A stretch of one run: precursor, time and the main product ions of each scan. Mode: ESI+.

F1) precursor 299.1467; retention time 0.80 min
	85.0296 3
	95.0505 4
	99.0454 3
	123.9645 5
	167.0726 4
	181.0519 3
	187.0302 3
	191.9666 5
	214.9851 3
	233.9943 5
	262.9652 4
	277.9889 5
	281.1407 4
	299.1508 100

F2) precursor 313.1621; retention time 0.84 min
	95.0505 3
	105.0337 14
	149.0596 100
	151.0408 5
	267.0536 2
	297.1355 5

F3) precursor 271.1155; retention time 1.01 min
	99.0446 12
	107.0872 10
	109.0665 6
	114.0932 100
	118.0480 7
	123.0824 7
	125.0980 14
	143.1088 14
	162.0828 11
	171.0881 53
	180.0936 30
	193.0853 7
	199.0642 9
	217.0787 10

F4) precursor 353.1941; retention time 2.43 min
	95.0495 4
	95.0859 3
	99.0445 4
	107.0858 3
	109.0651 4
	123.0440 3
	123.0805 3
	125.0963 3
	153.0910 3
	307.0976 3
	335.1501 3
	335.1891 5
	337.1675 4
	353.1931 100

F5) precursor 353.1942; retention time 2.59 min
	93.0703 4
	95.0496 6
	95.0859 4
	99.0444 7
	107.0859 5
	109.0650 6
	123.0806 6
	125.0961 7
	135.0804 4
	149.0981 4
	153.0909 4
	295.1506 4
	335.1886 7
	353.1931 100

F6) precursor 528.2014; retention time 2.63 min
	81.0340 2
	140.0466 2
	155.0701 4
	181.0494 100
	182.0528 11
	199.0599 9
	325.0913 8
	343.1019 6

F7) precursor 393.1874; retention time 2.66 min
	85.0653 1
	93.0704 1
	95.0497 1
	95.0860 1
	99.0444 2
	107.0858 1
	109.0652 2
	123.0806 1
	125.0961 2
	127.1117 1
	149.0232 2
	149.0961 1
	377.1996 1
	393.1878 100

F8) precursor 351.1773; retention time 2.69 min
	99.0444 100
	107.0857 61
	109.0650 66
	123.0805 68
	125.0962 66
	133.1011 92
	135.0803 51
	137.0959 51
	149.0959 59
	183.1014 48
	223.1311 51
	293.1776 58
	333.1721 51
	335.1890 58

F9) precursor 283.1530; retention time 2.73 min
	93.0703 11
	97.0651 18
	99.0444 100
	109.0650 11
	123.0805 14
	125.0597 14
	135.0804 11
	137.0960 13
	139.0753 11
	165.0908 22
	183.1014 28
	207.1012 13
	265.1424 13
	283.1514 83

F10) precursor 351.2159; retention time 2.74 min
	99.0444 13
	107.0858 7
	109.0650 10
	123.0805 9
	125.0961 10
	133.1011 8
	149.0960 10
	153.0910 7
	167.1064 7
	183.1016 8
	293.1786 8
	333.2108 8
	335.1886 9
	351.2201 100

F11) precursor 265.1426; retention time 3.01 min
	95.0495 22
	99.0444 28
	107.0858 21
	109.0650 23
	123.0805 21
	131.0854 18
	145.1010 20
	161.0957 18
	191.1063 26
	209.1169 18
	231.1377 31
	249.1154 21
	249.1517 35
	265.1417 100

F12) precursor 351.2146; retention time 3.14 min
	93.0703 3
	99.0444 5
	107.0858 4
	109.0650 5
	123.0804 4
	125.0960 4
	149.0960 3
	153.0909 3
	165.0908 3
	251.1251 3
	293.1766 4
	333.2100 4
	335.1882 3
	351.2198 100

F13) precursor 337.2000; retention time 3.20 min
	95.0507 4
	95.0871 4
	99.0456 6
	107.0872 4
	109.0663 5
	111.0820 4
	123.0821 5
	125.0962 5
	127.0771 4
	135.0822 4
	137.0979 3
	153.0931 4
	319.1943 7
	337.1978 100

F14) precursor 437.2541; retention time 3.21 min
	95.0494 4
	95.0858 3
	99.0444 4
	107.0858 5
	109.0650 4
	123.0805 4
	125.0962 6
	135.0804 3
	149.0960 3
	151.0753 4
	217.1430 5
	245.1375 5
	419.2431 4
	437.2522 100

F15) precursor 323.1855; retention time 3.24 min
	85.0653 25
	99.0444 49
	107.0494 26
	107.0858 27
	109.0650 32
	113.0599 26
	121.1013 32
	123.0805 37
	135.0804 27
	153.0908 25
	163.1114 40
	181.0494 30
	305.1790 25
	323.1881 100

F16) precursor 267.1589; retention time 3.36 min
	81.0704 39
	93.0703 35
	95.0859 37
	99.0444 59
	107.0858 38
	109.0651 38
	121.1013 39
	123.0805 38
	167.1065 31
	191.1065 33
	209.1170 47
	231.1376 36
	249.1518 55
	267.1571 100

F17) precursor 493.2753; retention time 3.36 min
	95.0495 5
	95.0859 5
	99.0444 6
	107.0859 6
	109.0663 7
	123.0806 6
	125.0961 9
	135.0804 4
	137.0596 6
	153.0909 5
	165.0909 5
	184.0731 7
	475.2669 7
	493.2781 100

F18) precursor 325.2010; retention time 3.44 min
	83.0497 67
	93.0703 49
	95.0859 55
	99.0444 71
	107.0858 71
	109.0650 58
	123.0805 91
	125.0961 61
	127.1117 51
	149.0959 51
	153.0908 54
	183.1014 100
	267.1586 69
	325.2029 57

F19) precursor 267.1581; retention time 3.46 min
	81.0704 48
	93.0703 41
	95.0859 42
	97.0652 40
	99.0444 70
	101.0600 46
	107.0858 60
	121.1013 49
	123.0805 45
	181.1220 44
	191.1064 42
	209.1170 47
	249.1518 54
	267.1613 100

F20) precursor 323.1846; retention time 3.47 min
	83.0497 24
	86.0970 20
	93.0703 26
	95.0496 21
	95.0859 22
	99.0444 30
	107.0858 25
	109.0651 31
	123.0806 24
	125.0962 26
	135.0804 35
	149.0960 27
	153.0909 23
	323.1819 100

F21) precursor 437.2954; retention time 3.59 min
	95.0493 3
	95.0860 3
	99.0444 4
	107.0857 4
	109.0651 4
	111.0807 3
	123.0807 4
	125.0962 4
	135.0804 3
	149.0957 3
	153.0908 3
	195.0631 3
	419.2859 5
	437.2942 100

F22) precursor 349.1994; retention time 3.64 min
	93.0702 3
	99.0443 6
	107.0858 4
	109.0651 4
	123.0805 4
	125.0961 5
	149.0959 4
	175.0730 4
	183.1015 5
	209.1199 3
	293.1744 4
	315.1948 3
	333.2050 6
	349.1982 100

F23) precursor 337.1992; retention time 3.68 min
	93.0703 6
	95.0496 5
	95.0860 7
	99.0444 7
	107.0858 8
	109.0650 6
	111.0807 5
	123.0805 6
	125.0962 6
	149.0961 5
	151.0773 5
	153.0908 5
	167.0701 6
	337.1979 100

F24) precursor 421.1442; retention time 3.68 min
	81.0704 4
	93.0703 4
	95.0495 5
	95.0860 4
	99.0445 6
	107.0857 5
	109.0651 4
	109.1014 4
	123.0438 3
	123.0805 4
	125.0961 6
	149.0959 4
	229.1466 5
	421.1456 100

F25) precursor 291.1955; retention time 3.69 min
	81.0704 46
	93.0703 58
	95.0860 53
	99.0444 63
	107.0858 76
	109.0650 52
	119.0857 52
	123.0805 50
	125.0962 89
	135.0804 56
	149.0961 59
	273.1894 47
	275.2047 46
	291.1999 100

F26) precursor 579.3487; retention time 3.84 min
	95.0494 5
	95.0859 4
	99.0444 5
	107.0858 6
	109.0651 4
	123.0804 5
	125.0963 7
	137.0597 5
	167.0698 6
	181.0495 4
	191.0698 5
	463.2690 6
	521.3096 4
	579.3520 100

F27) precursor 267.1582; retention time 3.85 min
	81.0704 26
	93.0702 25
	95.0858 26
	99.0443 25
	107.0857 34
	109.0649 21
	109.1014 18
	111.0807 19
	121.1012 26
	123.0805 23
	125.0961 19
	209.1169 27
	249.1517 25
	267.1563 100

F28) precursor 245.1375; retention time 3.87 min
	81.0705 15
	83.0860 28
	93.0704 14
	95.0859 13
	97.1016 82
	107.0858 32
	109.1014 18
	124.0871 31
	125.0962 100
	135.0806 15
	153.0910 14
	167.1430 17
	171.1018 19
	189.1119 91

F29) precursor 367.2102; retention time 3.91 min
	81.0704 24
	93.0702 20
	95.0494 22
	95.0859 27
	99.0444 33
	107.0857 31
	109.0650 21
	111.0807 22
	123.0804 26
	125.0962 28
	149.0960 20
	163.1115 20
	349.1996 21
	367.2076 100

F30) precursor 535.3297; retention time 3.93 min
	93.0703 2
	107.0858 3
	123.0806 3
	125.0962 5
	137.0597 4
	149.0960 3
	227.1269 3
	309.1663 4
	335.1815 2
	419.2436 3
	477.2859 4
	517.3184 5
	519.3340 2
	535.3282 100

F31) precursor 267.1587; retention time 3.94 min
	81.0704 35
	85.0653 27
	93.0703 28
	95.0859 35
	99.0444 46
	107.0858 36
	109.0651 29
	121.1013 33
	123.0806 33
	191.1065 28
	209.1172 51
	231.1379 39
	249.1517 41
	267.1566 100

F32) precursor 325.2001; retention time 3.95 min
	81.0704 59
	93.0703 64
	95.0859 76
	99.0444 100
	107.0858 71
	109.0650 58
	109.1014 55
	123.0806 77
	125.0962 86
	137.0596 88
	137.0960 72
	153.0908 56
	163.0753 57
	325.2043 57

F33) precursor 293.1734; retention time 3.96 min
	81.0704 27
	93.0703 29
	95.0859 34
	99.0444 46
	99.0808 31
	107.0858 43
	119.0856 26
	123.0805 34
	127.1117 25
	133.1011 29
	147.1167 29
	149.0959 29
	275.2045 26
	293.1772 100

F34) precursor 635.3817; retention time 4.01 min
	81.0704 7
	95.0495 7
	95.0860 7
	107.0859 8
	109.0650 6
	123.0805 7
	125.0961 11
	149.0963 5
	151.0751 6
	165.0907 6
	189.1130 8
	227.1272 11
	617.3696 6
	635.3781 100

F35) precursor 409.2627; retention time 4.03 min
	93.0703 23
	95.0497 25
	95.0859 28
	99.0444 40
	107.0858 33
	109.0651 29
	109.1013 25
	121.1014 23
	123.0805 31
	125.0961 35
	127.1118 24
	149.0960 24
	205.1221 22
	409.2629 100

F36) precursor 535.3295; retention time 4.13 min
	93.0702 4
	99.0445 4
	107.0858 6
	109.0651 4
	123.0806 4
	125.0962 8
	137.0596 5
	149.0961 4
	189.1135 4
	227.1270 4
	335.1823 6
	477.2822 5
	517.3196 4
	535.3276 100

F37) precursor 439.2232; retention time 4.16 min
	81.0704 70
	93.0703 70
	95.0496 81
	95.0860 100
	99.0444 58
	107.0858 75
	109.0651 65
	111.0806 54
	123.0805 65
	125.0961 98
	149.0960 86
	163.1116 65
	213.1115 78
	227.1271 90

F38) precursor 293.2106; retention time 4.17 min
	81.0704 52
	93.0702 78
	95.0495 81
	95.0859 67
	99.0444 51
	99.0807 49
	107.0857 71
	109.1013 48
	123.0805 66
	125.0961 51
	127.1117 64
	151.1115 100
	165.1272 49
	275.2047 51

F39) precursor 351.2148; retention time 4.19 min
	81.0704 7
	93.0703 9
	95.0859 8
	99.0444 9
	107.0858 10
	109.0649 6
	109.1014 7
	121.1013 6
	123.0804 9
	125.0961 9
	149.0960 6
	165.0910 6
	333.2102 7
	351.2139 100

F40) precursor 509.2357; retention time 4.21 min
	81.0704 6
	93.0703 6
	95.0859 6
	99.0444 7
	107.0858 9
	109.0663 7
	125.0962 12
	149.0963 5
	184.0733 6
	211.0940 11
	265.1049 9
	267.1200 8
	321.1304 10
	509.2336 100

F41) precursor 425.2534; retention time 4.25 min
	81.0704 25
	93.0703 27
	95.0859 31
	99.0445 35
	107.0858 41
	109.0650 26
	109.1014 27
	123.0805 27
	125.0962 41
	163.0752 24
	163.1115 24
	177.0546 31
	275.1274 34
	425.2543 100

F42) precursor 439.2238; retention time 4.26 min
	81.0704 60
	93.0703 64
	95.0495 56
	95.0859 96
	99.0444 55
	107.0858 66
	109.1014 67
	111.0807 49
	125.0962 72
	133.1011 54
	195.0994 52
	211.0939 100
	251.1254 66
	267.1195 70

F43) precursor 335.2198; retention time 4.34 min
	81.0705 5
	93.0703 5
	95.0859 6
	99.0444 3
	107.0858 6
	109.0649 3
	119.0857 4
	121.1014 3
	123.0804 4
	125.0961 4
	127.0753 4
	151.1116 4
	317.2148 5
	335.2246 100

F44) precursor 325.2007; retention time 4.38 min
	81.0704 97
	93.0703 81
	95.0859 96
	99.0444 90
	99.0807 69
	107.0858 100
	109.1013 64
	123.0805 69
	125.0961 87
	135.0803 65
	137.0961 64
	289.1838 70
	307.1945 69
	325.2040 69

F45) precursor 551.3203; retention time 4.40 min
	93.0703 15
	95.0859 18
	97.1016 16
	99.0443 16
	107.0859 22
	109.1013 15
	123.0805 15
	125.0962 30
	189.1143 14
	227.1270 17
	251.1249 28
	317.0843 19
	335.1824 21
	551.3162 100

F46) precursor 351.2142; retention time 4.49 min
	81.0704 70
	93.0703 100
	95.0859 95
	99.0444 61
	107.0858 78
	109.0650 53
	109.1014 59
	111.0806 55
	121.1013 55
	123.0804 56
	125.0961 70
	133.1012 54
	135.0803 55
	333.2108 56

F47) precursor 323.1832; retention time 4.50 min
	81.0704 62
	93.0703 57
	95.0859 83
	99.0444 55
	99.0808 74
	107.0858 71
	109.0651 55
	109.1014 60
	123.0805 67
	153.0909 53
	165.0906 55
	191.1066 55
	289.1794 71
	323.1877 100

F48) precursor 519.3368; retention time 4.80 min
	81.0704 6
	93.0704 5
	95.0860 8
	107.0859 8
	109.1015 5
	119.0858 4
	121.1014 4
	123.0805 4
	125.0962 9
	133.1011 5
	149.0596 6
	149.0958 4
	461.2884 5
	519.3339 100

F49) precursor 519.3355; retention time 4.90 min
	81.0704 5
	93.0703 5
	95.0860 6
	107.0859 7
	109.0652 4
	109.1014 5
	111.0806 4
	119.0857 4
	121.1013 4
	123.0806 4
	125.0961 7
	137.0596 6
	149.0960 5
	519.3326 100

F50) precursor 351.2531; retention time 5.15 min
	81.0704 99
	93.0703 84
	95.0495 57
	95.0859 97
	99.0808 70
	107.0858 100
	109.1015 73
	121.1013 60
	135.1167 62
	151.1115 96
	277.2159 79
	292.2266 80
	293.2157 74
	351.2577 90

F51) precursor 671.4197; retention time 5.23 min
	81.0704 68
	83.0860 46
	89.0602 51
	93.0703 50
	95.0859 99
	97.1016 47
	107.0858 100
	109.1014 87
	119.0857 54
	121.1013 61
	125.0962 78
	137.1325 55
	149.0959 53
	151.1116 50

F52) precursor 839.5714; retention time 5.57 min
	81.0704 1
	83.0861 1
	93.0703 1
	95.0859 2
	97.1016 1
	107.0859 2
	109.1014 1
	119.0858 1
	121.1012 1
	123.0803 1
	125.0962 1
	133.1014 1
	147.1166 1
	839.5693 100

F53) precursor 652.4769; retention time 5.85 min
	81.0704 91
	85.0765 95
	93.0703 84
	95.0860 100
	107.0858 93
	109.1015 97
	121.1012 69
	133.1012 63
	149.0960 66
	151.1118 85
	153.0909 65
	183.1016 77
	278.9895 72
	293.1797 66

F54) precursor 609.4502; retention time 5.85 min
	81.0704 90
	85.0765 65
	93.0703 64
	95.0859 100
	107.0858 89
	109.1015 88
	111.0807 52
	121.1012 54
	133.1012 68
	151.1117 58
	183.1037 58
	195.1012 58
	229.1584 58
	609.4471 70

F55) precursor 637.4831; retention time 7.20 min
	177.1295 22
	233.1895 66
	234.1972 13
	273.1892 17
	293.1593 19
	295.1693 26
	349.2148 25
	405.3007 12
	433.2811 18
	451.2894 15
	563.4101 27
	564.4238 19
	619.4709 100
	620.4761 69

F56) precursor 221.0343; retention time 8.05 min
	90.9771 10
	111.9696 3
	119.0493 7
	139.9647 3
	151.0307 3
	154.0283 8
	156.0288 3
	157.9738 3
	163.0412 2
	178.1224 6
	198.0184 100
	199.0218 6
	200.0165 29
	221.0341 9

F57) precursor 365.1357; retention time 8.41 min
	90.9771 100
	220.9363 19

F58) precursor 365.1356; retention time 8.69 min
	90.9780 100
	94.8711 19

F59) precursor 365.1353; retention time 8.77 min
	88.0891 17
	90.9727 18
	90.9779 100
	177.0988 19
	343.8836 22

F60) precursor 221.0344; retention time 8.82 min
	90.9771 12
	91.0557 3
	119.0506 6
	154.0287 8
	156.0287 3
	163.0414 4
	174.9876 3
	178.1224 7
	198.0184 100
	199.0220 7
	200.0165 30
	221.0344 11

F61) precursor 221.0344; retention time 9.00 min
	90.9771 16
	91.0554 3
	119.0494 10
	154.0287 7
	163.0409 4
	174.9866 3
	178.1224 8
	198.0184 100
	199.0242 5
	199.9990 3
	200.0195 32
	221.0345 10

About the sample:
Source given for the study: drinking fountain
Instrument: Q Exactive
Preparation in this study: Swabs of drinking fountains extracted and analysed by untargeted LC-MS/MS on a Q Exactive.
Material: drinking fountain swab
Setting: public drinking fountain
Data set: Wide MS Course Human Habitat Group 5
MassIVE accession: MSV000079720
